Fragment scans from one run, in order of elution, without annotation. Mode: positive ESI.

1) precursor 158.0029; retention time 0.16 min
125.002,100.0
106.992,45.3
97.008,38.4
78.997,8.3
128.951,2.7
55.935,2.3
158.003,2.1
84.960,2.0

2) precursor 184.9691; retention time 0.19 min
184.969,100.0
84.960,69.2
174.985,29.1
143.997,14.2
102.970,13.9
162.007,10.1
117.980,5.3
120.981,5.1
125.986,4.6
153.055,3.5

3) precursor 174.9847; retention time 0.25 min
174.985,100.0
125.002,58.4
106.992,23.3
163.963,17.3
158.003,15.6
97.008,11.8
84.960,7.3
172.968,7.2
156.974,6.2
92.950,3.8

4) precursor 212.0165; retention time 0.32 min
189.000,100.0
174.985,39.9
84.960,27.3
184.970,25.1
212.016,15.9
198.000,14.0
168.974,11.8
82.027,11.4
158.990,10.1
203.934,9.7

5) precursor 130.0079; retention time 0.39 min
97.008,100.0
88.953,43.5
120.024,25.2
87.004,13.8
78.997,12.2
106.963,9.9
113.964,4.5
124.974,4.4
84.960,3.9
130.008,3.4

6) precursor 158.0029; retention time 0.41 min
125.002,100.0
106.992,46.9
97.008,38.4
78.997,8.9

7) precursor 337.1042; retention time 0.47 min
337.104,100.0
308.908,25.1
290.896,24.3
314.927,11.5
296.915,8.2
295.918,7.2
318.907,7.0
286.931,4.6
314.882,4.4
309.906,3.7

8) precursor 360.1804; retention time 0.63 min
314.881,100.0
318.904,75.8
336.914,63.3
163.075,51.6
332.892,38.6
105.034,21.0
296.870,16.8
232.928,9.2
333.879,8.5
84.960,7.7

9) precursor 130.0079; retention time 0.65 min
97.008,100.0
88.953,53.1
120.024,24.6
87.004,16.4
78.997,12.1
106.963,11.8
113.964,5.7
124.974,5.6
60.958,3.7
84.960,3.6

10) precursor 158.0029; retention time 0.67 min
125.002,100.0
106.992,44.9
97.008,38.7
78.997,7.9
158.003,2.0

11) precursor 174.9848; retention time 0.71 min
174.985,100.0
125.003,62.7
163.963,27.0
106.992,25.8
158.003,18.4
97.008,12.0
84.960,9.4
172.968,9.2
156.974,7.4
154.957,6.8

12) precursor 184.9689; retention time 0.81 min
84.960,100.0
184.969,90.1
174.985,27.3
143.997,21.2
102.970,19.8
162.007,16.5
120.981,8.6
125.986,6.6
153.055,4.3
117.980,3.5

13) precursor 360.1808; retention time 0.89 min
314.881,100.0
318.904,66.2
336.914,50.4
332.893,43.3
163.075,28.4
296.872,17.4
105.034,14.5
341.870,14.3
232.928,8.1
331.358,6.0

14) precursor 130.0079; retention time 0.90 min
97.008,100.0
88.953,50.5
120.024,26.7
87.004,12.5
106.963,12.4
78.997,12.2
124.974,5.3
113.964,5.0
84.960,4.0
60.958,4.0

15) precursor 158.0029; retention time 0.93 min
125.002,100.0
106.992,43.2
97.008,37.5
78.997,7.8

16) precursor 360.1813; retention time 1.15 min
314.882,100.0
318.904,65.2
336.915,48.6
332.893,38.9
163.076,34.0
296.872,24.3
105.034,12.7
232.927,6.9
313.881,5.9
341.874,5.5

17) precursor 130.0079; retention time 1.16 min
97.008,100.0
88.953,53.5
120.024,25.2
106.963,12.8
78.997,12.3
87.004,11.5
124.974,5.5
60.958,4.4
113.964,4.3
84.960,4.2

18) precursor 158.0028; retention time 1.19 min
125.002,100.0
106.992,44.9
97.008,39.1
78.997,7.6

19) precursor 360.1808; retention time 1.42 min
314.882,100.0
336.916,49.4
318.904,48.2
332.896,29.0
163.075,27.3
296.872,17.7
105.034,14.3
319.904,5.1
250.938,4.7
341.874,4.3

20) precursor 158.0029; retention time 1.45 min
125.003,100.0
106.992,43.7
97.008,37.6
78.997,7.0
158.003,2.0

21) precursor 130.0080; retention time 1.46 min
97.008,100.0
88.953,55.8
120.024,25.8
106.963,13.5
87.004,11.6
78.997,11.2
124.974,5.2
84.960,4.3
113.964,4.0
60.958,3.6

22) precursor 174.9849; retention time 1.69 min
174.985,100.0
125.003,64.3
106.992,24.9
163.963,22.1
158.003,16.8
97.008,13.2
172.968,8.9
84.960,6.5
156.974,6.4
154.957,4.5

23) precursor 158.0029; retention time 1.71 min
125.002,100.0
106.992,48.4
97.008,37.7
78.997,9.0
158.003,2.2

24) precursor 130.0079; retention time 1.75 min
97.008,100.0
88.953,35.9
120.024,25.8
78.997,12.5
87.004,9.5
106.963,8.2
113.964,3.5
130.008,3.4
124.974,3.4
60.958,2.5

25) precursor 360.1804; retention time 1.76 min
318.904,100.0
336.914,98.3
314.881,87.6
163.075,36.6
332.892,33.3
296.869,20.4
311.885,10.7
105.034,10.3
354.198,7.0
232.927,6.6

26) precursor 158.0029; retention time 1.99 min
125.003,100.0
106.992,43.7
97.008,38.2
78.997,6.8

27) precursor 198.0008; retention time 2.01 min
174.985,100.0
198.001,38.1
125.003,17.7
158.003,9.6
156.974,8.0
106.992,7.2
175.956,5.6
176.013,5.5
84.960,5.3
179.990,4.7

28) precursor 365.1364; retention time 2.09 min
365.136,100.0
300.884,15.6
336.864,13.7
224.940,12.9
206.929,8.2
354.876,6.6
346.899,6.2
171.139,4.7
90.976,4.0
282.905,3.9

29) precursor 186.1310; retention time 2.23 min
84.960,100.0
163.963,91.8
163.115,37.9
172.968,34.7
102.970,23.8
119.975,22.1
162.007,21.2
93.037,18.9
79.021,16.2
154.957,16.0

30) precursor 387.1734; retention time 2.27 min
323.129,100.0
341.140,81.2
172.952,28.9
154.941,6.9
364.909,6.2
305.120,5.4
342.144,5.0
336.913,4.6
323.871,4.2
371.802,4.0

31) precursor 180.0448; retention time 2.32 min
146.083,100.0
137.078,84.2
56.965,44.5
97.991,23.0
111.968,22.7
116.002,18.5
176.059,12.5
116.972,9.7
129.979,9.4
157.974,5.7

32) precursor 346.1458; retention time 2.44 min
323.129,100.0
341.140,95.8
172.952,76.2
154.942,31.5
300.885,21.7
190.963,17.1
176.961,15.6
90.977,7.8
136.930,5.4
305.118,5.0

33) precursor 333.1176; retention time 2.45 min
333.118,100.0
164.930,22.2
149.060,21.1
148.935,19.1
150.063,4.3
62.982,3.5
105.033,1.2
227.201,1.1
174.138,0.6
129.987,0.6

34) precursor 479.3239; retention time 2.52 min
479.324,100.0
124.938,31.1
98.984,18.8
311.135,13.0
142.948,2.8
100.988,2.7
312.139,0.9

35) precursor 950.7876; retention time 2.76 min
311.294,100.0
297.278,99.2
312.298,13.1
283.263,8.6
340.330,8.2
325.311,7.8
339.326,7.1
89.060,5.1
298.282,4.2
71.086,3.7

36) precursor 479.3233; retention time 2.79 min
479.324,100.0
124.938,26.0
98.984,18.3
311.135,10.9
142.948,2.0
100.988,0.8
312.137,0.7
447.346,0.6
168.176,0.6
131.993,0.6

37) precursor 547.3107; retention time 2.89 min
479.324,100.0
124.938,14.1
311.135,10.6
480.328,8.4
479.258,4.2

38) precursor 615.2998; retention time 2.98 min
479.324,100.0
227.200,32.6
124.937,20.4
480.329,14.6
133.086,4.9
228.204,4.6
349.674,4.2
512.898,3.7
514.009,3.5
441.210,3.3

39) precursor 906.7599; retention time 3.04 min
311.294,100.0
297.278,88.3
283.262,13.3
312.297,13.2
339.326,11.4
325.311,9.9
340.329,6.6
298.282,4.5
71.086,2.5
57.070,2.3

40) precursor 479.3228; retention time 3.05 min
479.324,100.0
124.938,36.1
311.135,13.3
98.984,11.3
142.947,2.4
242.051,1.0
125.867,0.8
435.241,0.8

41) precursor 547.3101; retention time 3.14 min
479.323,100.0
124.937,17.7
480.329,12.4
311.135,8.0

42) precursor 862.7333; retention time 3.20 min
311.293,100.0
297.278,90.6
59.050,21.9
325.310,6.9
312.298,6.7
283.263,5.7
340.329,4.8
433.430,4.7
211.860,4.3
179.209,4.1

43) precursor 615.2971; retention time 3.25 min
479.323,100.0
480.326,11.5
124.937,11.5
227.201,11.3
311.136,6.1
228.205,3.0
89.060,2.1

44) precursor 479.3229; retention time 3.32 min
479.323,100.0
124.937,27.5
98.984,11.5
311.135,9.9
142.948,1.1
129.987,1.1
121.947,0.7
55.982,0.7
99.880,0.6

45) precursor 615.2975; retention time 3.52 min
479.324,100.0
124.938,15.4
480.327,10.6
227.201,7.8
311.135,6.2

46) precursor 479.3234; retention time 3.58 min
479.324,100.0
124.937,34.7
98.984,12.2
311.135,11.0
142.948,1.6
129.987,1.3
180.124,0.8
205.814,0.8
240.034,0.7

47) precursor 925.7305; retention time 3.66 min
925.733,100.0
312.297,68.7
311.294,49.4
313.300,45.9
314.303,23.9
641.457,10.5
315.305,3.8
59.050,3.2
522.924,3.0
57.070,3.0

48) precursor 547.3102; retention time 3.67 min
479.323,100.0
124.937,14.6
480.328,11.8
311.135,6.2

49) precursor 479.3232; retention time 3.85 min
479.324,100.0
124.937,31.2
98.984,15.9
311.136,13.0
129.987,3.4
142.947,2.8
95.867,0.8
200.257,0.8
344.176,0.8
149.127,0.8

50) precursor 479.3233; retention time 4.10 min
479.324,100.0
124.938,29.3
98.984,16.4
311.135,10.6
129.988,3.1
142.948,2.6
424.107,0.8
266.208,0.8
209.786,0.7
56.968,0.7

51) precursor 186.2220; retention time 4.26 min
186.222,100.0
121.966,52.1
119.975,19.2
118.967,13.7
116.951,11.5
144.983,7.2
88.022,7.0
74.097,5.6
116.107,5.2
134.962,4.2

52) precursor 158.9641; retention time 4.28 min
90.977,100.0
102.091,15.0
64.978,5.4
57.070,3.1

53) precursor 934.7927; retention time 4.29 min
311.294,100.0
325.310,89.6
59.050,11.3
297.279,4.3
339.324,3.5
326.313,3.2
601.245,2.8
512.232,2.7
283.266,2.7
97.102,2.5

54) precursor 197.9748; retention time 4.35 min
62.982,100.0
129.988,98.0
90.977,4.5
194.908,4.1
79.899,2.9

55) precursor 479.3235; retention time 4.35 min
479.324,100.0
124.938,31.4
98.984,18.9
311.136,12.3
142.948,3.2
129.988,3.2
207.240,1.0
62.982,0.9
204.100,0.8
65.025,0.8

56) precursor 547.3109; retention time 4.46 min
479.324,100.0
124.937,14.3
480.328,10.4
311.136,5.7
129.988,2.1

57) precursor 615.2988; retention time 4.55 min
479.323,100.0
124.937,11.1
480.328,10.7
311.135,7.3
227.201,6.4
547.307,3.7

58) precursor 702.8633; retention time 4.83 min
226.952,100.0
158.964,59.8
90.977,53.3
59.050,25.7
311.294,23.5
312.298,13.7
227.201,12.3
362.924,12.2
283.263,7.9
313.301,4.4

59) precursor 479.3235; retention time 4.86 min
479.324,100.0
124.938,27.9
98.984,14.8
311.136,12.0
129.987,4.4
279.861,1.0
328.990,1.0
183.798,0.8

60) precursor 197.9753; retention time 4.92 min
62.982,100.0
129.988,87.6
90.977,7.2
162.194,3.0

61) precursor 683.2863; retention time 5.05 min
479.324,100.0
480.329,13.0
59.050,11.1
547.312,6.8
354.100,3.9
129.987,3.7
124.938,3.5
311.137,3.5
274.199,3.4
339.751,3.3

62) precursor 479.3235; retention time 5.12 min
479.324,100.0
124.938,32.2
98.984,14.3
311.134,12.7
142.948,3.9
129.988,3.7
234.745,1.2
270.272,1.0
326.240,1.0

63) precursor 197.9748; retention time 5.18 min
62.982,100.0
129.988,86.4
90.977,7.1
132.850,3.2
59.953,2.6

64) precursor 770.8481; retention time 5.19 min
226.952,100.0
158.964,50.1
90.977,44.9
59.050,29.3
271.139,6.2
520.084,5.5
651.885,5.3
486.795,4.4
110.890,3.7

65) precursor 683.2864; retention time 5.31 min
479.323,100.0
480.326,14.6
59.050,14.6
547.314,6.3
124.937,4.1
429.280,3.8
72.045,3.7
566.827,3.7
242.039,3.5

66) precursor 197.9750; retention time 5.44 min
62.982,100.0
129.988,82.8
90.977,6.6
135.108,3.1

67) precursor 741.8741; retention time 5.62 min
265.962,100.0
129.988,93.7
226.951,78.3
59.050,66.0
90.977,59.3
158.964,45.8
311.294,13.4
197.974,12.7
401.939,10.8
585.262,9.3

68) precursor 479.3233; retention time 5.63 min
479.324,100.0
124.938,30.9
98.984,16.9
311.135,11.6
142.948,1.6
129.987,1.6
107.967,1.5
207.213,1.4
394.464,1.3
142.047,1.2

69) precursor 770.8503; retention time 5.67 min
226.952,100.0
158.964,58.6
90.977,49.6
59.049,18.9
362.927,17.3
117.090,4.4
163.137,3.4
294.937,3.2
723.568,3.1
449.019,2.9

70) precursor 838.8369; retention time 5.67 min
226.952,100.0
158.964,41.6
90.977,31.0
59.050,20.0
362.926,10.5
430.914,8.9
802.376,5.2
198.098,5.1
419.895,5.0
133.082,4.2

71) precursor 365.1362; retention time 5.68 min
365.135,100.0
129.988,72.5
90.976,52.1
92.981,21.2
158.965,11.3
62.982,7.6
249.807,5.9
81.998,4.6

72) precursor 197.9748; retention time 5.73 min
62.982,100.0
129.988,90.2
90.977,4.8
129.903,3.0

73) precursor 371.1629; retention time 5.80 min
371.162,100.0
90.977,26.2
82.945,21.0
107.967,19.1
64.978,4.4
80.948,3.9
277.326,3.2
307.776,3.1
274.873,3.0
74.878,2.8

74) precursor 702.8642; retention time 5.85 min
226.952,100.0
158.964,55.8
90.977,48.2
362.927,14.2
294.937,4.7
430.913,3.2

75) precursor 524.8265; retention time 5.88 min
184.889,100.0
252.876,66.5
320.863,43.7
186.919,5.1
264.740,4.6

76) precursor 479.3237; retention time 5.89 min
479.324,100.0
124.937,28.4
311.135,11.8
371.162,3.8
142.948,2.3
343.130,1.8
90.977,0.6

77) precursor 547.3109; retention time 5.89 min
479.324,100.0
124.937,15.9
480.327,13.3
311.136,8.0

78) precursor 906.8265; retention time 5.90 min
226.952,100.0
158.964,57.0
90.977,45.9
362.926,15.9
430.913,11.3
294.938,3.1

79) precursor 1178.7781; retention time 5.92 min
226.952,100.0
158.964,44.7
90.977,32.7
362.927,13.0
430.913,9.6
294.938,2.7
498.901,2.2

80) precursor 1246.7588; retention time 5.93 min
226.952,100.0
158.964,50.1
90.977,33.6
362.927,13.3
430.915,11.3
294.937,4.5

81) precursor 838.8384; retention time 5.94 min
226.952,100.0
158.964,52.2
90.977,37.7
362.927,17.4
430.914,10.1
294.938,4.2
227.955,2.1

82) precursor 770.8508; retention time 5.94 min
226.952,100.0
158.964,55.4
90.977,47.4
362.927,15.8
430.914,6.5
294.938,3.6

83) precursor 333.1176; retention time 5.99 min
333.118,100.0
149.060,93.0
129.988,24.3
164.930,24.1
148.935,22.5
128.954,8.6
150.064,7.8
105.033,7.5
62.982,5.8
292.060,4.9

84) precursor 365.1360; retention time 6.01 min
365.136,100.0
300.885,40.8
90.977,26.1
158.964,9.2
92.981,5.7
82.945,3.8
301.885,3.8
80.948,3.2
160.969,2.8
236.866,2.5

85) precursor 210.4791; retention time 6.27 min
175.955,100.0
84.960,88.8
184.961,56.2
166.950,22.6
102.970,16.4
161.958,16.0
186.965,14.7
86.956,8.3
170.963,7.3
120.981,6.7

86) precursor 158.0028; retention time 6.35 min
125.003,100.0
106.992,40.6
97.008,38.2
84.960,9.0
78.997,6.5
128.951,5.9
55.935,5.9
146.961,4.8
128.019,4.1
115.964,3.7

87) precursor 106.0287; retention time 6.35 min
64.955,100.0
83.013,49.7
92.018,31.1
84.960,23.7
64.928,19.3
56.965,15.6
97.008,8.1
84.015,5.1
74.008,4.7
102.970,4.6

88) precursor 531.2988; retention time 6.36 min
232.928,100.0
250.938,43.4
362.885,18.3
214.917,12.9
380.896,11.8
496.118,8.1

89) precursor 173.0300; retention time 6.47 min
150.014,100.0
122.019,56.6
132.004,20.8
149.940,11.2
99.003,9.8
148.977,4.9
84.960,4.4
131.930,4.1
132.903,4.0
90.903,3.5

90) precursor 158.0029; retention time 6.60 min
125.002,100.0
106.992,48.7
97.008,38.3
78.997,8.8

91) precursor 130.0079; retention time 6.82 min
97.008,100.0
88.953,59.7
87.004,40.5
120.024,23.6
113.964,14.9
106.963,13.8
78.997,11.3
124.974,7.0
96.009,4.3
60.958,3.9

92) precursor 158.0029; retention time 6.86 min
125.002,100.0
106.992,44.0
97.008,38.5
78.997,7.3
128.951,2.0

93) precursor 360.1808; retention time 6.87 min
314.881,100.0
318.904,64.8
336.914,56.9
163.076,39.8
332.894,37.1
232.928,25.8
84.960,15.6
250.939,15.3
105.033,14.9
296.870,7.9

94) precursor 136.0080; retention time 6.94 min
84.960,100.0
133.979,24.6
102.970,22.6
128.019,14.4
120.981,10.9
56.965,8.5
97.008,8.5
124.974,5.6
125.986,3.8
100.024,3.1

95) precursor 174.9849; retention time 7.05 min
174.985,100.0
125.003,54.5
106.992,22.1
163.963,19.0
158.003,15.9
97.008,11.7
84.960,8.3
172.968,6.3
156.974,6.1
154.958,3.8

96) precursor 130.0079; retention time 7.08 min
97.008,100.0
88.953,45.1
120.024,25.9
87.004,14.6
78.997,11.9
106.963,10.2
113.964,6.0
124.974,4.8
84.960,3.8
60.958,3.3

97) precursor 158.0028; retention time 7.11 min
125.003,100.0
106.992,44.7
97.008,38.3
78.997,7.6

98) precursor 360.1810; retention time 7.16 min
314.881,100.0
318.903,56.6
336.914,51.4
163.075,43.8
332.894,40.3
296.872,15.6
232.929,15.0
250.939,7.2
333.880,7.1
319.879,5.7

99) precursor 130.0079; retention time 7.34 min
97.008,100.0
88.953,48.2
120.024,25.4
87.004,18.8
106.963,11.7
78.997,11.5
113.964,8.0
124.974,6.0
84.960,3.9
130.008,3.5

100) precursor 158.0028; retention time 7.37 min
125.002,100.0
106.992,44.1
97.008,38.3
78.997,7.5
158.003,2.1

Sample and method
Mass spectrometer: Q Exactive
Study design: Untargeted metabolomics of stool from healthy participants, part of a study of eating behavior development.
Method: C18 RP-UHPLC, Q Exactive, positive mode
Run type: blank
Study: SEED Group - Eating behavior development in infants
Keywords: Metabolomics
MassIVE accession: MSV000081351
